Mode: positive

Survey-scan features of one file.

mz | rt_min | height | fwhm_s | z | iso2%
102.059 | 0.85 | 1.5e2 | 3 | - | -
147.075 | 0.86 | 4.5e2 | 4 | - | -
215.016 | 0.86 | 1.7e2 | 3 | - | -
104.074 | 0.86 | 1.3e2 | 2 | - | -
252.968 | 0.86 | 8.8e1 | 3 | - | -
148.059 | 0.87 | 4.7e2 | 7 | 1 | -
219.020 | 0.88 | 2.0e2 | 4 | - | -
455.084 | 0.89 | 6.9e2 | 3 | - | -
293.048 | 0.90 | 8.8e2 | 2 | - | -
116.069 | 0.92 | 4.6e2 | 3 | - | -
490.146 | 0.92 | 3.8e2 | 4 | - | -
489.161 | 0.92 | 3.7e2 | 5 | - | -
543.090 | 0.93 | 1.0e3 | 4 | 1 | 15
325.097 | 0.93 | 4.7e2 | 2 | - | -
127.041 | 0.93 | 2.3e2 | 3 | - | -
161.091 | 0.93 | 2.0e2 | 4 | - | -
335.049 | 0.93 | 1.8e2 | 2 | - | -
348.053 | 0.93 | 1.6e2 | 2 | - | -
145.051 | 0.93 | 1.4e2 | 2 | - | -
618.188 | 0.93 | 9.2e1 | 3 | - | -
163.059 | 0.93 | 9.1e1 | 3 | - | -
523.148 | 0.93 | 8.8e1 | 2 | - | -
503.174 | 0.94 | 3.1e2 | 3 | 1 | -
1065.214 | 0.94 | 2.2e2 | 4 | 1 | 24
514.093 | 0.94 | 1.4e2 | 4 | - | -
152.057 | 0.94 | 8.5e1 | 2 | - | -
1408.292 | 0.94 | 8.2e1 | 2 | - | -
381.042 | 0.95 | 3.5e3 | 9 | - | -
382.054 | 0.95 | 1.2e3 | 5 | - | -
383.055 | 0.95 | 9.7e2 | 5 | 1 | -
263.003 | 0.95 | 7.3e2 | 11 | - | -
365.083 | 0.95 | 5.1e2 | 5 | 1 | -
723.135 | 0.95 | 4.9e2 | 3 | 1 | 18
643.121 | 0.95 | 9.4e1 | 3 | - | -
673.117 | 0.95 | 9.2e1 | 3 | - | -
738.093 | 0.95 | 9.0e1 | 3 | 1 | -
264.011 | 0.95 | 8.5e1 | 7 | - | -
277.020 | 0.96 | 3.1e2 | 7 | - | -
460.172 | 0.96 | 2.7e2 | 4 | - | -
797.060 | 0.96 | 1.3e2 | 4 | - | -
118.088 | 0.97 | 2.9e2 | 4 | 1 | -
516.967 | 0.97 | 1.6e2 | 7 | - | -
623.009 | 0.99 | 1.3e2 | 4 | - | -
280.938 | 0.99 | 1.1e2 | 3 | - | -
382.058 | 1.15 | 1.4e2 | 9 | - | -
543.084 | 1.21 | 9.8e1 | 4 | - | -
276.106 | 1.23 | 1.9e2 | 5 | - | -
118.089 | 1.33 | 2.5e2 | 3 | - | -
348.053 | 1.33 | 2.0e2 | 3 | - | -
217.125 | 1.33 | 1.1e2 | 3 | - | -
146.092 | 1.33 | 1.0e2 | 3 | - | -
277.021 | 1.34 | 1.5e2 | 11 | - | -
185.005 | 1.34 | 1.2e2 | 4 | - | -
150.058 | 1.42 | 1.6e2 | 6 | - | -
133.034 | 1.43 | 1.1e2 | 4 | - | -
242.981 | 1.48 | 2.6e2 | 3 | - | -
113.030 | 1.48 | 9.3e1 | 3 | - | -
169.010 | 1.49 | 2.4e2 | 4 | 1 | -
337.070 | 1.51 | 4.3e2 | 3 | 2 | -
393.960 | 1.51 | 2.7e2 | 4 | 1 | -
437.946 | 1.51 | 2.5e2 | 4 | - | -
129.019 | 1.51 | 2.4e2 | 4 | - | -
438.955 | 1.51 | 2.0e2 | 5 | - | -
673.128 | 1.51 | 1.5e2 | 3 | 1 | -
139.003 | 1.51 | 2.3e2 | 5 | 1 | -
408.991 | 1.51 | 9.9e1 | 3 | - | -
111.011 | 1.51 | 9.4e1 | 4 | 1 | -
230.981 | 1.51 | 9.2e1 | 4 | - | -
123.046 | 1.73 | 2.6e2 | 13 | 1 | -
322.067 | 1.80 | 3.2e2 | 3 | - | -
643.120 | 1.80 | 2.4e2 | 3 | 1 | -
130.052 | 1.80 | 9.7e1 | 4 | - | -
322.573 | 1.80 | 9.5e1 | 4 | - | -
330.043 | 1.81 | 1.7e2 | 4 | - | -
332.117 | 1.83 | 2.7e2 | 3 | - | -
113.037 | 1.84 | 2.1e2 | 4 | - | -
182.073 | 1.87 | 7.2e2 | 5 | - | -
147.046 | 1.87 | 1.2e2 | 5 | - | -
165.051 | 1.88 | 5.0e2 | 5 | - | -
136.076 | 1.88 | 3.0e2 | 5 | - | -
307.065 | 1.88 | 2.6e2 | 4 | 2 | -
613.116 | 1.88 | 2.3e2 | 5 | 1 | -
346.037 | 1.88 | 1.7e2 | 4 | - | -
101.027 | 1.88 | 1.5e2 | 5 | - | -
183.082 | 1.88 | 1.1e2 | 5 | - | -
613.110 | 1.89 | 2.2e2 | 4 | 1 | -
132.100 | 1.95 | 4.6e2 | 4 | 1 | -
348.058 | 1.95 | 9.2e1 | 3 | - | -
269.097 | 1.98 | 7.8e2 | 3 | - | -
136.059 | 1.98 | 6.0e2 | 2 | - | -
284.089 | 2.04 | 1.8e2 | 4 | - | -
133.107 | 2.04 | 9.9e1 | 4 | - | -
152.056 | 2.05 | 3.1e2 | 4 | - | -
346.099 | 2.11 | 1.7e2 | 4 | - | -
229.147 | 2.16 | 9.9e1 | 3 | - | -
261.135 | 2.19 | 1.3e2 | 4 | - | -
568.096 | 2.20 | 1.3e2 | 5 | - | -
203.133 | 2.27 | 9.9e1 | 3 | - | -
538.087 | 2.31 | 9.5e1 | 6 | 1 | -
189.120 | 2.32 | 1.0e2 | 3 | - | -
